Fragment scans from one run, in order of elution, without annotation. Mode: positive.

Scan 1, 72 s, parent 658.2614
129.102 7
315.065 5
397.131 12
414.156 37
468.168 14
496.162 100
497.165 15
514.172 7
614.273 5
658.263 79

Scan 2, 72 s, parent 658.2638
129.102 6
315.064 5
397.130 9
414.157 31
468.168 11
496.162 100
497.165 17
514.173 6
614.272 6
658.263 78

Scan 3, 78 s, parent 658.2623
315.065 6
397.131 11
414.156 31
415.159 6
468.168 12
496.162 100
497.165 17
514.173 6
614.274 6
658.263 88

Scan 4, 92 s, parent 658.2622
397.130 11
414.157 29
415.161 5
468.168 12
496.162 100
497.166 18
514.172 5
612.258 4
614.275 8
658.263 88

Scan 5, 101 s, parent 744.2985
414.156 25
496.162 35
514.172 6
614.273 42
615.274 9
638.310 8
640.289 100
641.293 21
654.305 18
744.299 28

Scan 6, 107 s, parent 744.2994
414.157 26
496.162 34
614.273 42
615.276 7
638.310 7
640.289 100
641.291 24
654.304 18
700.309 7
744.298 27

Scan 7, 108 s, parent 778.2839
315.064 2
414.157 10
496.161 6
579.237 4
597.247 100
598.250 21
734.294 14
735.295 4

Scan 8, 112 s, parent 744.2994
414.157 29
496.162 33
514.173 9
614.273 41
615.276 12
638.310 10
640.289 100
641.293 23
654.304 16
744.298 30

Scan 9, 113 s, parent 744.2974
414.157 31
496.162 36
514.172 7
597.247 7
614.273 44
638.310 8
640.288 100
641.290 25
654.303 16
744.298 25

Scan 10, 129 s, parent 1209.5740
201.124 46
227.139 29
243.135 100
397.245 18
409.246 30
427.256 40
443.252 28
561.360 18
639.372 31
669.382 81

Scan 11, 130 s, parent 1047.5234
201.124 46
227.139 21
243.134 100
409.245 18
427.256 41
443.250 24
639.374 20
669.383 68
670.387 17
831.436 20

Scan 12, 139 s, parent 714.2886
397.130 12
414.157 35
468.167 14
472.163 15
496.162 76
497.165 13
614.273 37
615.276 11
696.278 14
714.289 100

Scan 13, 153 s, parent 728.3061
201.124 21
414.157 45
441.261 19
468.168 24
486.179 22
496.162 83
614.273 72
683.389 100
684.394 31
728.304 86

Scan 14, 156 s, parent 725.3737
166.086 6
201.123 18
243.134 15
404.219 12
439.256 49
440.258 6
521.261 22
639.371 8
681.383 100
682.386 28

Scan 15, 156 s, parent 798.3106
201.124 8
397.130 23
414.156 33
468.168 21
496.162 100
497.165 20
556.185 11
614.274 22
615.275 8
798.309 29

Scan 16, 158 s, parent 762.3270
201.124 28
243.134 32
401.240 12
414.157 47
496.162 48
597.246 20
700.324 23
718.336 100
719.337 30
762.325 56

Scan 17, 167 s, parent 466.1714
145.065 15
161.060 11
179.070 100
180.074 4
189.055 71
190.058 5
207.065 64
213.123 8
225.076 36
242.103 15

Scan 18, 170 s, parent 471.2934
247.058 100
248.061 10
253.166 12
279.182 4
314.219 32
319.118 5
347.113 4
365.124 9
427.303 41
428.306 7

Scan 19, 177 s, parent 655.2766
239.048 22
255.043 26
257.059 38
293.058 22
295.075 41
309.053 23
338.080 28
419.137 25
437.149 22
655.271 100

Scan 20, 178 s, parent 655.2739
237.032 19
239.048 20
255.043 16
257.059 26
295.074 33
309.053 17
311.069 17
338.080 19
419.139 20
655.271 100

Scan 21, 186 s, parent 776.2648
201.124 7
289.116 6
321.051 10
503.156 7
536.153 10
686.273 13
714.266 41
715.268 13
732.276 100
733.278 25

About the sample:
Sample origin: Streptomyces sp. BK022
Instrument: Q Exactive
Extract: methanol-water (1:1)
Material: culture supernatant
Medium: R2A
Method: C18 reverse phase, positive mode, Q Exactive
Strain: Streptomyces sp. BK022
Study: Populus trees 153 microbial isolates
Repository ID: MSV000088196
